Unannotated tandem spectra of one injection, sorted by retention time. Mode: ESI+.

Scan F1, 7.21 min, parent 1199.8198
up to 8%: 216.988 219.868 226.975 327.877 334.891 421.148 493.528 504.318 532.411 536.977 537.214 540.401 541.395 551.379 598.828 600.466 661.791 684.327 684.679 686.449 687.428 687.473 690.315 691.414. 8 to 33%: 539.399 685.437. over 33%: 537.391 538.397.

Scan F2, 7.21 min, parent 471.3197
over 33%: 111.121 123.114 133.017 133.106 135.044 137.132 143.080 146.100 148.121 182.088 183.080 189.160 205.077 210.130 257.016 259.251 271.163 272.810 284.173 327.070 351.233 365.863 429.274 432.902 452.331 468.375 469.342 469.385.

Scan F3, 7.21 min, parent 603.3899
8 to 33%: 109.103 151.074 157.085 203.944 211.103 223.143 225.090 225.138 233.200 244.943 248.200 250.142 252.122 294.249 318.158 329.150 385.161 392.370 410.307 420.360 468.724 554.857 562.398 569.462 601.456. over 33%: 537.391 538.405 543.373.

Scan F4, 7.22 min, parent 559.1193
over 33%: 46.906 135.084 190.968 206.888 209.029 226.041 233.033 247.147 249.107 265.123 267.006 270.986 283.049 284.153 287.015 289.001 301.152 356.087 357.072 440.197 443.929 476.334 482.256 497.267 513.383 519.421 537.969 540.534.

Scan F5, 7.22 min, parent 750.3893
8 to 33%: 163.111 210.982 219.128 231.003 282.290 315.055 319.114 365.086 402.201 452.272 494.311 526.412 555.002 578.322 637.276 664.431 709.222 712.060 734.386 747.453 748.391. over 33%: 693.345 695.341 705.474 709.379 710.384 711.379 712.372.

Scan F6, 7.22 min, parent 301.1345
8 to 33%: 108.070 159.107 186.226 224.073 254.178. over 33%: 91.055 108.051 127.007 130.069 158.084 160.113 171.099 183.107 184.108 199.138 212.239 218.092 226.151 229.966 257.121 299.210 299.234.

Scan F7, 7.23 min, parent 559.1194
over 33%: 108.060 114.955 119.091 128.064 165.166 175.122 182.886 189.083 207.037 223.068 225.059 227.049 235.965 243.208 268.999 281.037 283.044 285.020 287.025 304.046 306.167 312.805 326.998 372.325 373.281 385.177 439.341 453.784.

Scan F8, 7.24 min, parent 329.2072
8 to 33%: 135.053 154.981 194.983 217.017. over 33%: 98.975 118.929 130.144 136.929 143.000 144.932 146.997 148.060 150.934 162.936 165.940 180.946 182.940 195.063 201.041 205.045 218.994 222.988 234.866 234.951 240.274 248.008 281.198 289.062.

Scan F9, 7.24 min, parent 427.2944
8 to 33%: 105.072 109.103 135.111 149.135 161.129 170.925 171.099 175.148 182.147 185.114 201.038 201.125 216.985 233.173 244.212 266.161 273.198 309.204 340.190 343.052 348.195 368.257 368.341 396.299 410.385 424.212 424.389. over 33%: 427.299.

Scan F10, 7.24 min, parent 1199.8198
up to 8%: 187.993 219.016 231.747 276.068 282.013 284.814 346.215 346.244 352.898 383.004 518.092 547.912 579.346 610.407 667.918 684.496 686.528 687.441 688.444 689.256 690.277 691.431 704.438. 8 to 33%: 538.402 539.391 685.435 686.431. over 33%: 537.394.

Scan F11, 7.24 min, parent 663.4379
8 to 33%: 173.102 178.930 235.000 245.199 277.220 284.935 289.089 298.236 345.168 363.684 435.150 439.202 440.211 485.381 494.904 497.031 537.375 537.408 553.318 609.326 626.394 637.271. over 33%: 383.139 495.256 551.327 552.348 607.383 661.444.

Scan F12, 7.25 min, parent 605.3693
8 to 33%: 92.857 164.068 168.979 169.062 173.050 278.066 351.247 384.181 404.043 437.336 491.240 508.200 521.396 547.329. over 33%: 117.092 134.945 142.018 189.902 335.271 353.194 355.081 370.265 389.262 537.388 538.391 540.385 563.435 603.405.

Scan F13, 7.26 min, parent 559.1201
over 33%: 90.059 103.074 121.056 131.072 135.116 137.131 163.152 214.121 226.046 226.963 227.116 245.228 251.036 263.237 283.036 287.009 287.271 289.221 297.261 299.061 331.331 369.209 414.293 482.299 521.273 522.332 531.823 555.354.

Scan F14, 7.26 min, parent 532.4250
8 to 33%: 83.988 106.014 115.020 119.019 120.160 134.068 141.061 144.022 152.084 153.052 157.102 228.098 233.228 234.989 237.175 252.148 273.179 281.054 287.940 325.208 375.238 385.173 385.263 410.373 487.300. over 33%: 105.000 143.017 161.024.

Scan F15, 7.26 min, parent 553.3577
8 to 33%: 152.022 226.807 267.999 292.071 438.799 510.361. over 33%: 119.955 133.973 147.122 207.030 223.065 224.058 225.040 228.038 233.021 267.001 281.056 283.043 283.113 285.009 299.063 340.925 341.024 355.070 377.187 471.014 550.202 550.628.

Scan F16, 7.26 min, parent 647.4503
over 33%: 79.906 106.066 129.985 204.977 212.758 213.109 235.051 235.110 291.137 291.306 297.062 323.008 332.133 347.223 359.800 376.376 454.229 530.507 537.390 539.387 561.459 577.341 578.288 601.412 603.396 605.446 630.401 645.452.

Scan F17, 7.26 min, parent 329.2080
over 33%: 67.914 112.968 116.928 122.975 134.942 146.935 146.975 158.976 162.935 162.969 164.928 172.992 180.082 180.946 181.058 182.942 182.989 183.051 185.125 190.946 191.020 198.052 213.150 214.130 231.008 257.134 270.154 284.102.

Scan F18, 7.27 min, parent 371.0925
8 to 33%: 106.062 175.151 207.211 214.113 217.108 225.129 281.047 284.999 295.185 299.072 301.103 301.902 315.186 323.208 324.326 341.193 369.305. over 33%: 106.076 120.059 147.115 162.091 194.078 208.103 223.141 275.116 368.433 369.259 369.432.

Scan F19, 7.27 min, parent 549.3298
over 33%: 76.034 102.987 117.960 177.055 179.079 192.147 202.993 217.138 229.953 233.076 258.150 265.052 267.107 276.161 281.054 322.168 364.189 377.194 388.312 409.150 423.156 449.326 489.301 490.333 531.300 546.487 547.360 547.399.

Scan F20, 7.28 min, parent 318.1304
up to 8%: 84.870 91.059 105.040 106.050 130.101 138.077 140.989 144.030 145.085 150.131 180.978 234.144 262.182 287.167. 8 to 33%: 53.056 92.055 105.069 114.010 115.017 116.008 117.069 126.949 133.101 142.030 143.016 161.094 178.124. over 33%: 141.020.

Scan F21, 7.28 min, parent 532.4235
8 to 33%: 96.084 104.053 105.001 115.020 115.072 116.018 118.010 119.085 124.963 133.030 144.960 145.005 215.183 216.982 219.131 310.185 318.808 353.261 415.250 418.350 430.302 438.203 503.286 529.421. over 33%: 143.015 149.138 161.027 403.183.

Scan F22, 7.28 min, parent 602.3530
over 33%: 107.050 118.085 147.117 149.067 200.153 203.147 218.155 228.137 246.150 247.151 255.789 274.148 281.211 292.155 293.155 310.154 314.138 346.904 370.201 371.203 430.222 454.807 482.319 490.236 537.393 538.393 542.344 578.685.

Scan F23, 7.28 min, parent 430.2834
over 33%: 118.930 121.104 136.018 149.130 159.067 191.990 205.128 210.104 221.180 239.116 239.147 262.106 273.110 275.787 283.144 295.096 318.165 326.174 384.326 391.218 396.212 408.903 425.357 427.285 428.287 428.399 428.442 430.288.

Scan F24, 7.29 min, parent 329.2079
8 to 33%: 116.931 122.920 134.945 143.082 144.936 150.034 158.089 160.995 181.050 192.981 194.933 218.977. over 33%: 106.910 148.958 155.952 162.935 169.054 172.785 196.202 216.985 220.970 222.081 236.782 252.069 252.107 260.182 284.091 327.279.

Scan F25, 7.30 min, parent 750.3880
up to 8%: 99.076 107.048 123.039 147.116 234.144 526.334 695.353 696.324 708.284. 8 to 33%: 49.070 284.351 285.113 315.061 333.204 371.726 402.424 537.391 692.325 692.875 693.345 694.347 694.557 708.199 712.378 719.937. over 33%: 709.374 710.378 711.373.

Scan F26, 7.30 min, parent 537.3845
8 to 33%: 105.068 107.087 135.118 169.982 173.068 186.009 188.982 226.783 244.255 269.174 287.720 292.187 293.134 299.066 303.009 310.736 318.783 326.092 331.959 353.800 369.316 390.665 439.437 485.246 508.614 535.318. over 33%: 369.206 370.217.

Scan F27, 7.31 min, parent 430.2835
8 to 33%: 100.032 109.101 119.087 121.102 149.055 161.129 163.144 216.118 244.106 273.103 285.150 300.085 300.230 300.282 318.698 319.169 333.840 354.231 354.265 367.215 371.139 388.289 391.204 411.382 427.341 428.236 428.414. over 33%: 318.166.

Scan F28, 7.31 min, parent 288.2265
up to 8%: 45.066 64.039 148.111 174.125 176.151 183.121 200.109 202.124 211.141 214.098 214.949 228.137 243.161 256.173 257.177 260.198 268.948 284.250. 8 to 33%: 174.090 216.135 230.153 231.157 232.167 245.175 258.184 274.208. over 33%: 272.200 273.205.

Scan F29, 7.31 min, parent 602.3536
8 to 33%: 95.086 107.085 119.084 120.848 132.079 150.070 173.135 174.138 199.096 247.135 275.150 391.232 430.210 436.322 490.234 543.416. over 33%: 228.138 229.141 246.148 257.131 274.147 292.154 293.151 366.228 426.265 537.395 538.383 542.340.

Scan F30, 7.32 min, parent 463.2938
8 to 33%: 123.119 131.088 233.225 288.271 295.206 305.217 328.122 333.171 351.177 359.167 359.223 412.099 421.230 430.223 458.754 461.370. over 33%: 97.058 121.098 185.111 207.031 216.974 255.115 287.039 344.953 406.247 411.939 448.483 463.299.

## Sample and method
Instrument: maXis
Study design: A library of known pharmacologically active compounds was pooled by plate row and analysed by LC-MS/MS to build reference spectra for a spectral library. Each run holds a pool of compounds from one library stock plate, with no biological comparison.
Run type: standard
Extract: methanol
Dose: 10 µM
Dataset: NIH Pharmacologically Active Library
